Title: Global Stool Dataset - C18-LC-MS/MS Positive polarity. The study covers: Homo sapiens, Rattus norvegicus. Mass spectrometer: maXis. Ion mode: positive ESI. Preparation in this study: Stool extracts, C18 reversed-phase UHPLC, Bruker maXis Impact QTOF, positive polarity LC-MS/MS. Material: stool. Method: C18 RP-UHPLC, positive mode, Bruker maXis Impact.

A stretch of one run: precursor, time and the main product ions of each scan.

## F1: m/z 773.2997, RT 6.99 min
m/e,Int.
126.0546,44
130.0040,49
131.0873,50
202.0538,47
252.7645,46
285.1251,74
297.1234,143
298.1220,74
299.1408,78
311.1364,199
312.1438,75
313.1531,49
365.1063,48
437.0838,46
502.1710,59
544.1770,44
583.2537,78
596.3052,48
597.2684,1000
598.2694,281
599.2759,178
773.3041,108

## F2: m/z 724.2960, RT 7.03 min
m/e,Int.
199.1289,66
205.0970,92
244.0586,61
297.1221,61
353.2533,75
354.1824,66
373.2709,94
394.1747,248
438.1645,98
457.2033,67
504.2891,63
516.2112,64
563.2267,66
564.3125,64
570.1781,59
607.2803,60
623.2615,71
638.3123,58
680.3027,1000
681.3086,545
682.3054,133
724.2975,516

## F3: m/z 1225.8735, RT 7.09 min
m/e,Int.
337.2525,52
355.2657,861
355.8808,23
356.2672,520
357.2694,52
373.2770,1000
373.9076,46
374.2782,777
375.2799,89
391.2842,219
392.2875,50
781.5613,56
782.5644,30
799.5720,211
800.5747,106
801.5767,24
817.5845,398
818.5883,312
819.5890,97

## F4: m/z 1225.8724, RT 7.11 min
m/e,Int.
337.2522,45
355.2652,842
356.2673,403
357.2694,43
373.2766,1000
373.9070,39
374.2779,652
375.2798,83
391.2840,180
392.2868,42
781.5594,44
782.5648,23
799.5716,166
800.5743,84
801.5765,22
817.5848,364
818.5871,279
819.5886,74

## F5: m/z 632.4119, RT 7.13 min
m/e,Int.
147.1164,21
159.1155,23
213.1626,37
227.1777,30
245.1529,39
273.1842,21
319.2393,23
337.2503,42
355.2624,1000
356.2661,232
357.2708,53
373.2708,147
374.2755,35
428.2695,21
429.2289,73
447.2409,340
448.2426,109
465.2509,401
466.2559,104
467.2504,21
483.2605,51
484.2645,20

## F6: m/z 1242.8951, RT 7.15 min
m/e,Int.
355.2626,465
356.2659,139
373.2733,1000
374.2764,272
375.2800,32
391.2837,149
392.2873,43
409.2933,25
426.3210,834
427.3235,197
428.3273,33
431.2761,207
632.4083,37
632.9097,31
799.5684,61
800.5722,46
817.5826,355
818.5848,198
819.5887,61
834.6053,39
839.5632,83
855.5275,76

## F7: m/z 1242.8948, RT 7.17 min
m/e,Int.
355.2626,493
356.2649,118
373.2733,1000
374.2766,246
375.2781,35
391.2838,134
392.2869,45
426.3208,838
427.3244,224
428.3275,38
431.2764,234
632.4098,33
632.9123,42
799.5704,62
800.5749,33
817.5822,345
818.5855,189
819.5868,66
834.6066,43
839.5626,77
855.5280,70
856.5318,38

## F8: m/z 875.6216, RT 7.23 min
m/e,Int.
159.1163,23
227.1785,30
253.1926,27
337.2535,40
355.2617,356
356.2651,95
357.2706,22
373.2720,290
374.2759,86
395.2944,72
396.3004,21
413.3044,1000
414.3078,263
415.3116,52
431.3155,620
432.3191,201
433.3203,35
449.3269,35
872.4990,30

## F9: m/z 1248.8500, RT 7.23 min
m/e,Int.
355.2616,92
356.2643,73
373.2729,160
374.2764,102
375.2787,20
426.3205,79
427.3226,82
431.2765,1000
432.2794,251
433.2815,43
449.2859,45
632.4104,23
632.9099,25
817.5773,26
818.5829,44
819.5845,26
839.5632,263
840.5649,151
841.5723,46
855.5295,27
856.5294,21

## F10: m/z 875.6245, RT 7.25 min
m/e,Int.
157.0856,23
159.1140,22
213.1622,34
253.1962,40
255.2110,23
285.1843,22
337.2491,23
355.2627,471
356.2652,133
357.2641,25
373.2736,292
374.2770,71
395.2915,52
399.3272,28
413.3042,1000
414.3071,291
415.3102,51
431.3153,758
432.3176,199
433.3221,29
445.1990,27
470.3478,50

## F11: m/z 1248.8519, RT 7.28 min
m/e,Int.
355.2625,87
356.2661,76
373.2718,147
374.2756,94
375.2788,24
426.3197,78
427.3230,70
428.3265,24
431.2760,1000
432.2791,296
433.2814,35
449.2866,44
632.4114,21
632.9109,20
817.5748,32
818.5827,41
819.5836,33
839.5629,267
840.5656,186
841.5639,49
855.5284,26
856.5306,27

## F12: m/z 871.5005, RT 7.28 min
m/e,Int.
253.1943,69
355.2610,432
356.2721,96
373.2729,259
395.2934,109
409.1822,148
410.1831,96
413.3039,1000
427.1931,341
428.1978,97
431.3122,478
443.2097,77
445.2007,117
446.2033,68
461.2219,73
463.2149,179
464.2130,149
467.3297,67
481.2173,125
854.4771,92
869.4938,70
871.5018,430
